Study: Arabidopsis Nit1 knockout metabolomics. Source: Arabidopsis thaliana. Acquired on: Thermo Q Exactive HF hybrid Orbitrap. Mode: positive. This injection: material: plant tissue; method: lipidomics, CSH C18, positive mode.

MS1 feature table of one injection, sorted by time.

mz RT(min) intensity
887.4967 5.02 9.4e5
747.6084 5.02 6.1e5
728.5235 5.03 5.0e6
573.4883 5.03 4.5e6
196.1487 5.03 4.5e6
196.3936 5.03 3.3e6
809.5520 5.03 3.0e6
196.3995 5.03 2.2e6
753.5527 5.03 1.2e6
923.5173 5.03 1.2e6
192.8920 5.03 9.9e5
900.6330 5.03 8.4e5
901.6374 5.03 7.8e5
800.6558 5.03 7.6e5
765.6176 5.03 7.0e5
778.5425 5.03 6.3e5
790.5506 5.03 5.9e5
714.5077 5.03 5.6e5
335.2584 5.04 5.0e6
404.7782 5.04 1.5e6
192.6468 5.04 1.3e6
814.5607 5.04 8.3e5
261.2216 5.04 7.0e5
192.8974 5.04 6.5e5
792.5110 5.04 5.5e5
783.5734 5.04 5.4e5
196.6500 5.04 5.2e5
383.3675 5.04 1.0e6
192.6412 5.05 2.1e6
754.5385 5.05 1.6e6
757.5573 5.05 6.0e5
608.5254 5.05 5.6e5
795.5780 5.05 5.4e5
791.5070 5.06 8.7e5
840.6123 5.06 7.0e5
199.1507 5.06 6.1e5
228.1052 5.06 5.0e5
909.5383 5.06 2.7e6
603.5352 5.06 1.8e6
792.5758 5.06 1.6e6
199.1448 5.06 1.0e6
720.5546 5.06 6.1e5
209.0810 5.06 4.8e5
599.5038 5.07 2.3e6
444.4206 5.07 6.1e5
925.5331 5.08 3.5e6
615.2457 5.08 1.0e6
823.6045 5.08 7.3e5
908.5272 5.08 4.7e5
903.5644 5.08 1.3e6
824.6265 5.08 1.3e6
324.2173 5.08 1.2e6
965.6184 5.08 1.0e6
813.5918 5.08 6.7e5
800.6070 5.08 6.6e5
478.3900 5.08 5.2e5
907.5201 5.08 4.8e5
214.1016 5.09 9.7e5
301.1412 5.09 9.0e5
200.0740 5.09 5.8e5
258.0979 5.09 5.1e5
214.0742 5.09 4.7e5
817.5226 5.10 1.0e6
187.0577 5.10 4.6e5
308.2075 5.10 4.7e5
744.5548 5.11 3.8e6
214.1017 5.11 1.1e6
509.5045 5.11 7.9e5
872.6387 5.11 6.8e5
586.4389 5.11 5.4e5
738.5052 5.12 3.8e6
925.2704 5.12 9.7e5
924.2703 5.12 9.2e5
202.6468 5.12 5.5e5
716.8758 5.12 4.6e5
179.3832 5.13 1.9e6
803.6286 5.13 5.7e5
179.1325 5.14 4.2e6
179.3782 5.14 3.0e6
732.5533 5.14 2.4e6
717.4669 5.14 1.1e6
179.6290 5.14 6.9e5
716.1622 5.14 4.7e5
565.5195 5.14 4.6e5
196.1487 5.16 3.8e6
554.5153 5.16 1.0e6
922.6435 5.16 1.0e6
413.8021 5.16 9.0e5
840.5871 5.17 4.7e6
196.3936 5.17 2.7e6
196.3995 5.17 1.8e6
895.5232 5.17 6.3e5
547.4001 5.17 5.5e5
814.5602 5.18 5.1e6
619.5303 5.18 5.0e6
806.5678 5.18 3.4e6
601.5199 5.18 1.3e6
756.5542 5.18 1.2e6
335.2583 5.18 1.1e6
826.5959 5.18 9.7e5
